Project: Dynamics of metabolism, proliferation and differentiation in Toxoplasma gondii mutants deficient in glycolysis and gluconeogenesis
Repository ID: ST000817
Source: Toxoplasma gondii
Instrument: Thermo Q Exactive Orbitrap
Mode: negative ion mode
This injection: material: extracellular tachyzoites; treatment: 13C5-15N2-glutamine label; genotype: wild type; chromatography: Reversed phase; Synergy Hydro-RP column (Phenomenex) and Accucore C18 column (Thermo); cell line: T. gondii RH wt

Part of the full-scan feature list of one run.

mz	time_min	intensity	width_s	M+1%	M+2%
254.775	15.33	3.9e4	20	-	-
187.941	15.34	1.1e5	64	-	-
158.978	15.34	8.8e4	2	-	-
143.864	15.34	6.0e4	34	-	-
249.150	15.34	5.6e4	8	-	-
167.034	15.34	3.5e4	10	-	-
324.002	15.35	8.5e4	7	-	-
646.309	15.35	5.7e4	19	-	-
416.285	15.35	4.1e4	20	-	-
367.991	15.36	3.1e5	14	15	-
126.880	15.36	1.7e5	55	-	-
166.832	15.36	1.5e5	73	-	-
508.208	15.36	1.4e5	45	-	-
421.284	15.36	5.5e4	6	-	-
254.880	15.36	3.8e4	19	-	-
136.909	15.37	9.2e4	64	-	-
592.267	15.37	5.4e4	7	-	-
525.283	15.38	3.5e5	7	20	-
189.857	15.38	9.0e4	49	-	-
182.988	15.38	4.6e4	4	-	-
255.233	15.38	3.6e4	11	-	-
138.906	15.38	3.5e4	2	-	-
550.159	15.38	9.1e4	76	-	-
157.862	15.38	6.2e4	43	-	-
474.178	15.38	3.8e4	9	-	-
122.893	15.39	5.8e4	44	-	-
526.259	15.39	3.6e4	4	-	-
116.927	15.39	2.3e5	13	-	-
187.860	15.39	1.4e5	55	-	-
544.268	15.39	7.0e4	17	-	-
211.878	15.40	5.7e4	3	-	-
584.293	15.40	3.7e4	20	-	-
227.129	15.40	3.6e4	7	-	-
128.877	15.40	1.2e5	44	-	-
102.948	15.40	4.2e4	31	-	-
646.209	15.40	3.9e4	2	-	-
577.326	15.41	5.0e4	6	-	-
193.877	15.41	4.8e4	25	-	-
144.942	15.41	4.6e4	11	-	-
316.875	15.41	4.1e4	9	-	-
334.206	15.41	1.1e5	13	-	-
509.211	15.41	4.2e4	14	-	-
596.274	15.41	3.6e4	5	-	-
583.290	15.42	1.1e5	27	-	-
558.238	15.42	8.8e4	6	-	-
568.267	15.42	1.9e5	7	-	-
552.368	15.42	6.6e4	22	-	-
511.097	15.42	3.5e4	7	-	-
307.158	15.43	3.4e4	7	-	-
508.269	15.44	7.0e4	11	-	-
787.549	15.44	4.6e4	6	-	-
225.113	15.44	3.8e4	5	-	-
334.988	15.44	5.1e4	8	-	-
326.903	15.46	6.7e4	23	-	-
215.165	15.46	1.7e5	7	-	-
192.928	15.46	7.5e4	39	-	-
394.976	15.46	3.6e4	7	-	-
248.887	15.46	3.5e4	13	-	-
279.160	15.47	1.2e5	6	-	-
580.267	15.47	6.6e4	8	-	-
286.168	15.47	1.0e5	6	-	-
263.165	15.47	8.7e4	5	-	-
180.899	15.48	1.9e5	60	-	-
266.104	15.48	1.4e5	5	26	-
339.055	15.48	9.7e4	6	-	-
277.132	15.48	4.8e4	7	-	-
404.151	15.48	3.6e4	5	-	-
337.058	15.49	1.3e5	6	-	-
239.159	15.49	2.6e5	6	15	-
533.157	15.49	3.7e4	2	-	-
953.537	15.49	4.2e4	3	-	-
287.223	15.49	3.6e4	7	-	-
275.136	15.50	1.5e5	6	-	-
560.290	15.50	6.5e4	11	-	-
257.176	15.50	4.6e4	9	-	-
166.050	15.50	3.8e4	23	-	-
135.044	15.50	3.5e4	3	-	-
450.300	15.51	4.6e4	28	-	-
394.891	15.51	4.1e4	28	-	-
215.009	15.52	7.9e4	3	-	-
434.268	15.52	3.6e4	5	-	-
104.953	15.52	3.6e4	15	-	-
309.153	15.53	4.7e4	13	-	-
391.286	15.53	4.6e4	4	-	-
570.284	15.53	4.5e4	5	-	-
889.573	15.53	3.9e4	11	-	-
673.482	15.53	3.7e4	11	-	-
398.266	15.53	1.8e5	5	29	-
477.250	15.53	8.3e4	5	-	-
481.258	15.53	8.3e4	25	-	-
139.006	15.53	7.6e4	34	-	-
384.863	15.53	4.0e4	13	-	-
437.290	15.54	3.9e4	5	-	-
163.003	15.54	3.6e4	2	-	-
167.888	15.56	2.1e5	70	-	-
499.183	15.56	7.0e4	32	-	-
119.946	15.56	3.8e4	3	-	-
557.099	15.56	5.0e4	7	-	-
467.223	15.57	6.2e4	6	-	-
498.180	15.57	2.4e5	68	-	-
